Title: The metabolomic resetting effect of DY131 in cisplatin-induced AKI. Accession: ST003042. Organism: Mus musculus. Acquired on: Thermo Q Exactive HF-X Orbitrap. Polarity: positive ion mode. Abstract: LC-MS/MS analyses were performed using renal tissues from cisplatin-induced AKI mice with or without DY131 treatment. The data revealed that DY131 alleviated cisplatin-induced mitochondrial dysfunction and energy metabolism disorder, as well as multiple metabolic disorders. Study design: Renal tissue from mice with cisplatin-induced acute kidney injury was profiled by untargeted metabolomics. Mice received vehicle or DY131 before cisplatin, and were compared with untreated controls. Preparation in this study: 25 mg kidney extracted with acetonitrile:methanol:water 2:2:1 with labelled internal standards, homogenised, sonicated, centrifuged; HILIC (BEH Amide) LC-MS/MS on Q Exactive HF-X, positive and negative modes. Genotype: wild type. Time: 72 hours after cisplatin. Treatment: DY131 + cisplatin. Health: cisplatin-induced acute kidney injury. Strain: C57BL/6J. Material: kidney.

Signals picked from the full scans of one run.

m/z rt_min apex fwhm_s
276.1 8.49 4.8e4 5
254.0 8.49 4.3e4 8
196.0 8.49 2.3e4 34
425.0 8.50 6.9e4 5
694.7 8.50 6.7e4 4
428.0 8.50 5.6e4 13
134.1 8.50 2.5e4 21
345.1 8.52 3.5e5 7
143.1 8.52 7.8e4 40
316.2 8.52 3.9e4 4
326.2 8.52 1.5e4 6
223.1 8.54 7.8e4 5
237.1 8.54 7.2e4 18
159.1 8.54 3.6e4 8
150.1 8.54 2.7e4 23
217.1 8.54 2.7e4 14
195.1 8.54 2.4e4 16
302.2 8.54 1.0e4 7
893.5 8.55 3.6e4 6
263.0 8.55 2.2e4 17
423.1 8.55 1.3e4 4
178.1 8.55 9.7e3 11
619.0 8.57 7.8e4 4
236.1 8.57 4.7e4 10
81.0 8.57 9.8e3 23
619.3 8.58 8.2e4 4
242.2 8.58 1.8e4 13
311.2 8.58 1.6e4 12
566.0 8.60 7.2e4 3
284.2 8.60 2.6e4 7
458.0 8.60 2.5e4 8
394.1 8.60 2.5e4 4
210.2 8.60 1.9e4 10
184.8 8.60 1.8e4 11
179.1 8.60 1.4e4 4
215.1 8.60 8.6e3 11
474.8 8.62 6.4e4 5
955.5 8.62 5.2e4 4
328.2 8.62 3.5e4 25
361.1 8.62 2.5e4 7
279.1 8.62 1.7e4 5
82.0 8.62 1.3e4 19
299.2 8.62 1.1e4 9
165.0 8.63 1.6e5 5
363.1 8.63 3.5e4 4
889.1 8.63 2.4e4 3
259.1 8.65 3.9e4 19
277.2 8.65 2.0e4 35
326.2 8.66 2.0e4 8
179.1 8.66 1.4e4 7
189.1 8.68 1.2e5 11
373.9 8.68 1.9e4 40
375.2 8.70 1.2e5 3
1036.8 8.70 8.1e4 4
133.1 8.70 6.9e4 11
1036.5 8.70 4.4e4 5
1037.2 8.71 5.0e4 5
302.9 8.71 1.7e4 12
380.9 8.71 1.7e4 43
948.5 8.73 2.2e5 4
948.7 8.73 1.7e5 4
948.2 8.73 1.7e5 4
948.0 8.73 1.2e5 3
285.1 8.73 6.3e4 15
214.1 8.73 1.1e4 11
267.1 8.73 1.1e4 6
165.0 8.74 1.7e5 7
205.2 8.74 7.7e4 20
201.0 8.74 2.6e4 35
300.7 8.74 2.4e4 6
324.9 8.74 1.4e4 21
484.3 8.76 2.5e5 5
341.0 8.76 1.3e4 6
311.2 8.76 1.2e4 13
193.1 8.76 9.4e3 10
664.8 8.78 1.5e5 5
381.7 8.78 4.6e4 6
673.8 8.78 3.0e4 5
673.3 8.78 2.6e4 6
107.1 8.78 2.1e4 25
1001.9 8.78 2.0e4 16
665.3 8.79 1.1e5 5
106.1 8.79 6.4e4 28
325.1 8.79 2.5e4 9
294.2 8.79 2.3e4 16
117.1 8.79 2.2e4 37
382.2 8.79 1.7e4 7
279.0 8.79 1.1e4 6
158.1 8.81 1.3e5 12
145.1 8.81 2.5e4 13
197.1 8.82 6.5e4 8
187.1 8.82 4.4e4 81
320.2 8.82 3.9e4 9
280.2 8.82 2.3e4 47
295.1 8.82 1.8e4 6
796.6 8.82 1.7e4 7
254.1 8.82 1.6e4 9
135.1 8.82 1.4e4 25
328.7 8.84 2.3e5 5
225.2 8.84 9.7e4 8
329.2 8.84 7.8e4 3
279.7 8.84 3.9e4 9
264.1 8.84 2.6e4 10
165.0 8.85 1.8e5 8
202.1 8.85 2.6e4 10
288.3 8.87 2.2e5 16
191.1 8.89 7.6e4 10
221.1 8.90 1.9e4 19
179.1 8.90 1.6e4 16
251.2 8.90 1.3e4 25
301.2 8.92 7.0e4 4
289.2 8.92 3.4e4 8
167.1 8.92 3.1e4 69
221.1 8.93 1.8e4 10
209.2 8.95 6.6e4 46
320.2 8.95 3.6e4 10
322.2 8.95 2.1e4 36
278.9 8.95 1.8e4 13
82.1 8.95 1.5e4 10
805.7 8.95 1.2e4 5
430.1 8.95 8.8e3 7
190.1 8.96 1.4e5 3
976.2 8.96 8.1e4 6
106.1 8.96 7.6e4 16
199.1 8.96 3.1e4 47
975.9 8.96 2.9e4 4
195.1 8.96 2.5e4 22
173.1 8.96 1.8e4 45
891.5 8.98 7.1e4 3
108.0 8.98 4.7e4 136
798.7 8.98 4.2e4 4
990.3 8.98 3.7e4 4
810.7 8.98 1.9e4 5
990.1 8.98 1.8e4 7
225.2 9.00 9.8e4 10
240.1 9.00 6.5e4 5
236.1 9.00 6.2e4 25
891.2 9.00 5.1e4 3
74.1 9.00 4.4e4 40
990.7 9.00 3.7e4 5
289.2 9.00 2.8e4 5
260.2 9.01 3.3e5 5
218.1 9.01 6.8e4 4
183.1 9.01 2.0e4 13
214.1 9.01 1.1e4 21
210.2 9.03 2.2e4 26
303.0 9.03 1.5e4 15
434.7 9.04 1.5e5 5
435.2 9.04 7.4e4 5
195.1 9.04 2.6e4 8
312.2 9.06 2.4e4 29
177.1 9.06 2.1e4 4
163.1 9.07 3.1e4 95
242.2 9.07 2.5e4 36
198.1 9.07 1.9e4 92
279.2 9.07 1.3e4 23
302.1 9.07 9.2e3 12
144.1 9.09 9.7e4 5
491.8 9.09 9.2e4 4
492.3 9.09 5.1e4 3
289.2 9.09 3.9e4 6
180.1 9.09 3.6e4 116
161.1 9.11 3.4e5 7
225.2 9.11 1.1e5 7
152.1 9.11 9.1e4 116
188.2 9.12 1.8e5 44
385.7 9.12 1.8e5 4
427.7 9.12 1.1e5 5
386.2 9.12 7.5e4 4
237.2 9.12 7.4e4 40
337.1 9.12 7.1e4 119
428.2 9.12 4.0e4 5
323.2 9.12 2.4e4 50
311.2 9.12 2.2e4 24
346.1 9.12 2.1e4 56
292.2 9.12 1.9e4 100
193.1 9.14 5.8e4 8
224.1 9.14 4.9e4 100
326.2 9.14 3.5e4 91
117.1 9.14 3.2e4 13
325.2 9.14 2.9e4 37
259.1 9.14 2.4e4 12
72.1 9.14 1.2e4 21
420.3 9.14 8.8e3 17
212.2 9.15 6.0e4 61
191.0 9.15 2.5e4 30
195.1 9.15 2.4e4 8
244.2 9.15 2.0e4 79
145.1 9.15 1.7e4 40
165.1 9.17 2.1e5 58
225.2 9.17 9.9e4 9
214.6 9.17 3.5e4 4
177.1 9.17 2.7e4 7
221.1 9.17 2.3e4 59
210.1 9.17 1.5e4 8
196.2 9.17 1.1e4 9
179.1 9.18 1.2e5 5
186.1 9.18 8.7e4 7
284.2 9.18 2.3e4 56
233.6 9.18 1.5e4 7
